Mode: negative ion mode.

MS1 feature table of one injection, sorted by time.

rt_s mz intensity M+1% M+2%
865 485.273 2.2e1 - -
865 118.898 9.5e0 - -
866 208.825 1.4e1 - -
866 707.463 1.4e1 - -
866 197.814 1.1e1 - -
866 102.931 9.5e0 - -
866 113.925 8.7e0 - -
866 125.929 2.7e1 - -
867 112.985 1.2e1 - -
867 172.836 2.1e1 - -
867 339.195 1.0e1 - -
868 681.432 1.4e1 - -
868 653.259 1.2e1 - -
869 123.899 1.2e1 - -
869 189.856 8.4e0 - -
869 174.868 2.4e1 - -
869 101.932 2.0e1 - -
870 199.851 4.1e1 - -
870 137.008 2.0e1 - -
870 200.857 3.0e1 - -
870 208.817 8.5e0 - -
871 326.188 1.3e1 - -
871 114.936 2.2e1 - -
872 102.934 1.8e1 - -
872 714.202 8.1e0 - -
873 144.924 2.7e1 - -
873 168.843 1.7e1 - -
874 136.892 3.4e1 - -
874 485.282 2.4e1 - -
874 272.789 1.1e1 - -
874 283.787 1.0e1 - -
874 101.931 1.9e1 - -
874 406.271 1.4e1 - -
875 145.926 4.2e0 - -
875 200.855 2.3e1 - -
875 705.434 1.2e1 - -
875 120.901 8.1e0 - -
875 321.211 7.1e0 - -
876 114.939 1.9e1 - -
877 655.415 4.0e1 - -
877 168.838 2.2e1 - -
877 113.928 1.8e1 - -
878 125.933 2.0e1 - -
878 705.445 1.8e1 - -
878 162.839 1.1e1 - -
879 409.256 1.8e1 - -
880 172.831 2.6e1 - -
881 104.925 5.1e0 - -
881 409.239 2.1e1 - -
881 197.853 1.5e1 - -
881 123.901 1.4e1 - -
881 714.181 8.1e0 - -
881 321.221 7.1e0 - -
882 125.926 2.4e1 - -
882 681.295 1.4e1 - -
882 283.777 6.9e0 - -
882 293.183 2.7e1 - -
882 705.433 1.4e1 - -
883 113.924 1.3e1 - -
883 263.168 8.1e0 - -
883 120.900 8.1e0 - -
883 208.824 1.3e1 - -
883 135.890 1.2e1 - -
883 640.551 4.1e0 - -
884 485.280 2.8e1 - -
884 172.828 1.6e1 - -
884 137.009 1.1e1 - -
884 114.936 1.9e1 - -
884 161.870 8.1e0 - -
885 637.149 7.3e0 - -
885 132.871 7.1e0 - -
886 199.855 4.0e1 - -
886 135.896 7.1e0 - -
886 118.904 1.4e1 - -
886 234.819 1.2e1 - -
887 101.932 1.8e1 - -
887 326.198 6.7e0 - -
888 123.904 1.2e1 - -
888 465.351 8.8e0 - -
888 293.179 3.3e1 - -
888 113.927 2.4e1 - -
889 170.834 2.6e1 - -
890 200.855 3.0e1 - -
890 406.269 2.2e1 - -
891 114.933 1.8e1 - -
891 712.494 6.1e0 - -
892 681.446 1.3e1 - -
892 162.835 8.5e0 - -
893 743.476 7.1e0 - -
893 734.530 6.1e0 - -
894 101.931 2.3e1 - -
894 137.011 1.3e1 - -
894 759.466 9.0e0 - -
894 197.808 9.4e0 - -
895 707.467 2.6e1 - -
895 741.465 7.4e0 - -
895 340.881 4.1e0 - -
896 236.812 1.0e1 - -
896 216.853 2.8e1 - -
896 118.924 1.7e1 - -
896 120.905 9.1e0 - -
897 184.860 1.3e1 - -
897 127.934 7.1e0 - -
898 114.938 2.2e1 - -
898 197.850 1.8e1 - -
898 123.902 9.1e0 - -
898 270.865 9.1e0 - -
898 145.926 8.0e0 - -
899 265.145 1.1e1 - -
899 293.178 3.6e1 - -
899 707.459 2.2e1 - -
899 308.749 1.6e1 - -
899 176.863 1.4e1 - -
900 101.933 2.8e1 - -
901 485.280 2.8e1 - -
902 747.485 7.1e0 - -
902 407.268 1.6e1 - -
902 925.233 1.5e1 - -
902 123.898 1.0e1 - -
902 479.369 8.1e0 - -
903 325.180 3.6e1 - -
904 160.918 1.2e1 - -
904 138.890 7.1e0 - -
907 197.857 1.6e1 - -
907 141.923 1.1e1 - -
907 316.795 6.8e0 - -
907 174.866 3.1e1 - -
907 272.789 1.9e1 - -
907 377.716 7.1e0 - -
908 274.787 2.6e1 - -
908 713.171 2.1e1 - -
908 481.324 1.0e1 - -
909 167.864 1.1e1 - -
910 283.790 1.5e1 - -
910 120.907 1.0e1 - -
910 213.862 8.7e0 - -
911 326.193 1.2e1 - -
911 276.786 1.5e1 - -
912 406.266 2.6e1 - -
912 174.863 2.6e1 - -
912 183.864 1.0e1 - -
912 128.931 6.1e0 - -
912 208.824 2.4e1 - -
912 341.724 1.3e1 - -
912 178.861 6.6e0 - -
913 132.922 6.1e0 - -
913 421.225 2.7e1 - -
914 485.282 3.2e1 - -
914 406.274 2.9e1 - -
914 316.778 1.4e1 - -
915 713.182 2.5e1 - -
915 217.857 2.0e1 - -
915 142.945 9.0e0 - -
915 487.616 8.7e0 - -
915 125.896 1.2e1 - -
915 263.167 9.1e0 - -
916 176.857 1.4e1 - -
916 451.337 1.1e1 - -
916 465.313 1.7e1 - -
917 174.866 2.9e1 - -
917 708.492 1.8e1 - -
917 383.710 1.3e1 - -
917 113.926 3.7e1 - -
917 169.879 1.2e1 - -
917 190.852 6.1e0 - -
918 101.931 3.6e1 - -
918 406.270 2.7e1 - -
918 421.230 2.1e1 - -
918 197.858 1.6e1 - -
918 189.861 1.3e1 - -
918 939.403 6.1e0 - -
919 485.290 2.8e1 - -
919 486.281 1.4e1 - -
919 326.189 1.1e1 - -
919 592.256 2.9e1 - -
919 805.453 1.6e1 - -
920 120.904 8.9e0 - -
920 708.452 1.3e1 - -
920 263.165 1.3e1 - -
921 457.309 3.6e1 - -
921 114.935 3.5e1 - -
921 208.825 2.2e1 - -
922 276.788 2.1e1 - -
922 102.934 1.9e1 - -
922 310.747 1.7e1 - -
922 183.859 1.4e1 - -
922 274.793 2.8e1 - -
923 492.102 9.1e0 - -
923 190.863 9.1e0 - -
923 294.189 6.1e0 - -
923 101.933 3.3e1 - -
924 176.856 1.9e1 - -
924 292.780 9.1e0 - -
925 805.612 1.5e1 - -
925 407.264 1.3e1 - -
925 457.311 2.3e1 - -
925 123.903 1.6e1 - -
925 316.780 1.5e1 - -
926 198.858 1.5e1 - -
926 421.221 1.9e1 - -
